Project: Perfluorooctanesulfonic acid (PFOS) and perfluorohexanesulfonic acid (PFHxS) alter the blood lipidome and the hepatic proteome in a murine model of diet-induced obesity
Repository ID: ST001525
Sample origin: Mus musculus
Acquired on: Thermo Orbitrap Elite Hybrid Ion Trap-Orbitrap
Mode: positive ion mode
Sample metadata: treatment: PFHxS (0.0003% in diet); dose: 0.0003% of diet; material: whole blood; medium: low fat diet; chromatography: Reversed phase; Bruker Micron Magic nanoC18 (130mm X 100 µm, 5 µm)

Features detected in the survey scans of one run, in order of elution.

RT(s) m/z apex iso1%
582 987.731 6.4e2 -
582 515.831 6.3e2 -
583 566.812 6.1e2 -
583 366.109 6.1e2 -
584 838.778 1.4e3 -
584 968.796 1.2e3 -
584 917.799 1.2e3 -
584 923.756 1.1e3 -
584 1053.774 9.9e2 -
584 606.825 9.4e2 -
584 376.899 7.2e2 -
584 600.808 6.4e2 -
586 373.105 1.2e3 -
590 1189.750 7.2e2 -
592 696.846 2.7e3 -
592 566.828 1.9e3 24
592 838.838 1.9e3 -
592 618.831 1.2e3 -
592 760.822 1.1e3 -
592 754.805 9.9e2 -
592 896.797 7.6e2 -
592 670.174 7.2e2 -
592 509.874 7.0e2 -
592 658.827 6.3e2 -
593 356.073 2.8e3 -
595 395.080 9.1e2 -
595 624.847 6.3e2 -
596 652.145 9.8e2 -
596 492.052 7.7e2 -
598 527.069 1.3e3 39
598 418.995 1.1e3 -
598 459.172 8.3e2 -
601 419.316 9.7e2 -
602 815.214 6.5e2 -
603 418.033 9.8e2 -
603 730.827 7.8e2 -
603 360.032 7.0e2 -
605 428.891 3.9e3 -
605 452.870 2.5e3 -
605 454.867 1.8e3 -
617 655.122 6.1e2 -
618 483.076 7.5e2 -
621 430.888 1.1e4 9
621 434.882 3.7e3 -
621 452.870 3.7e3 -
621 454.867 2.7e3 -
621 436.880 1.1e3 -
621 456.864 1.0e3 -
621 359.064 9.3e2 -
622 428.891 4.9e3 14
622 450.873 1.7e3 -
622 449.121 8.0e2 -
625 1110.787 6.2e2 -
628 521.118 6.0e2 -
630 760.220 8.5e2 -
630 369.122 7.9e2 -
633 557.095 6.1e2 -
635 476.199 6.3e2 -
638 606.826 7.7e2 -
641 980.769 6.7e2 -
641 974.754 6.2e2 -
644 374.102 7.2e2 -
650 452.870 1.4e3 -
651 1053.774 7.3e2 -
651 450.873 7.1e2 -
660 709.825 6.8e2 -
662 430.888 5.9e3 -
662 394.301 1.4e3 -
662 452.870 1.3e3 -
663 522.113 1.0e3 -
668 432.885 5.2e3 -
668 428.891 3.2e3 -
668 395.083 9.9e2 -
668 450.873 9.5e2 -
668 456.865 6.6e2 -
668 528.068 6.0e2 -
669 555.173 6.4e2 -
671 394.083 2.1e3 -
671 360.032 8.1e2 -
673 353.057 2.1e3 -
673 354.057 1.4e3 -
675 464.150 6.1e2 -
676 352.055 1.8e3 -
676 529.073 6.9e2 -
681 395.084 8.0e2 -
685 624.236 9.8e2 -
687 787.780 6.8e2 -
690 470.098 1.3e3 -
692 689.158 9.0e2 -
692 580.124 8.7e2 -
692 432.067 6.8e2 -
692 481.154 6.8e2 -
692 600.869 6.6e2 -
694 543.117 1.8e3 -
694 565.071 1.3e3 -
694 357.073 1.1e3 -
698 418.033 8.7e2 -
698 597.133 6.9e2 -
701 430.888 7.7e3 14
701 447.123 3.5e3 -
701 452.870 2.3e3 -
701 434.882 2.2e3 -
701 454.867 1.6e3 -
701 450.873 1.3e3 -
701 617.137 1.0e3 -
701 436.879 6.5e2 -
701 483.076 6.2e2 -
703 428.891 3.4e3 -
703 540.159 1.1e3 -
703 616.140 1.1e3 -
703 492.052 8.1e2 -
703 359.064 8.1e2 -
703 456.864 7.5e2 -
703 375.095 7.4e2 -
703 476.199 6.9e2 -
703 602.088 6.7e2 -
703 557.094 6.3e2 -
704 655.122 6.2e2 -
707 465.143 1.2e3 -
709 601.087 1.2e3 -
709 395.083 7.3e2 -
710 469.081 8.6e2 -
716 690.159 6.1e2 -
723 373.020 6.3e2 -
726 758.222 1.7e3 -
726 371.023 1.3e3 -
726 369.122 9.7e2 -
728 686.199 2.1e3 -
728 360.032 7.8e2 -
729 358.070 6.4e2 -
736 372.023 8.7e2 -
742 370.021 1.2e3 -
742 450.873 9.2e2 -
742 456.864 8.6e2 -
744 452.870 1.7e3 -
744 454.867 1.5e3 -
744 469.106 7.1e2 -
748 374.102 6.7e2 -
749 730.827 8.8e2 -
749 521.848 8.1e2 -
751 759.223 1.2e3 -
752 350.987 9.9e2 -
752 1008.793 6.9e2 -
755 394.301 1.4e3 -
756 441.298 1.7e3 -
756 555.173 6.4e2 -
761 393.298 5.6e3 -
761 371.316 1.9e3 29
761 363.070 9.9e2 -
761 815.214 9.5e2 -
761 521.118 7.9e2 -
761 557.095 6.3e2 -
762 418.034 1.1e3 -
765 508.083 6.7e2 -
768 613.181 2.2e3 -
768 492.052 7.3e2 -
770 469.329 8.8e2 -
770 354.013 7.5e2 -
770 358.071 6.1e2 -
771 352.011 8.3e2 -
773 542.120 2.8e3 -
773 425.287 1.5e3 -
773 475.003 9.7e2 -
773 614.179 8.5e2 -
773 651.805 7.5e2 -
773 471.096 6.6e2 -
774 523.132 1.7e3 -
774 596.132 1.4e3 -
774 353.013 1.2e3 -
774 687.201 1.2e3 -
774 449.120 8.6e2 -
778 459.172 8.2e2 -
780 392.288 1.1e3 -
780 872.818 8.5e2 -
780 436.870 6.7e2 -
780 600.868 6.1e2 -
783 414.270 2.7e3 -
783 395.062 8.1e2 -
783 360.032 6.9e2 -
784 432.885 4.6e3 -
784 428.891 2.7e3 -
784 452.870 2.3e3 -
784 434.882 2.0e3 -
784 544.118 6.6e2 -
790 443.141 7.5e2 -
794 454.867 2.4e3 -
794 450.873 1.5e3 -
794 436.879 6.3e2 -
796 430.888 7.7e3 13
796 428.891 3.4e3 -
796 845.799 6.7e2 -
799 670.174 6.7e2 -
803 550.217 1.2e3 -
805 1110.788 6.7e2 -
807 742.196 9.8e2 -
807 793.798 8.1e2 -
807 866.801 7.2e2 -
811 464.894 6.2e2 -
811 702.787 6.1e2 -
837 454.867 1.5e3 -
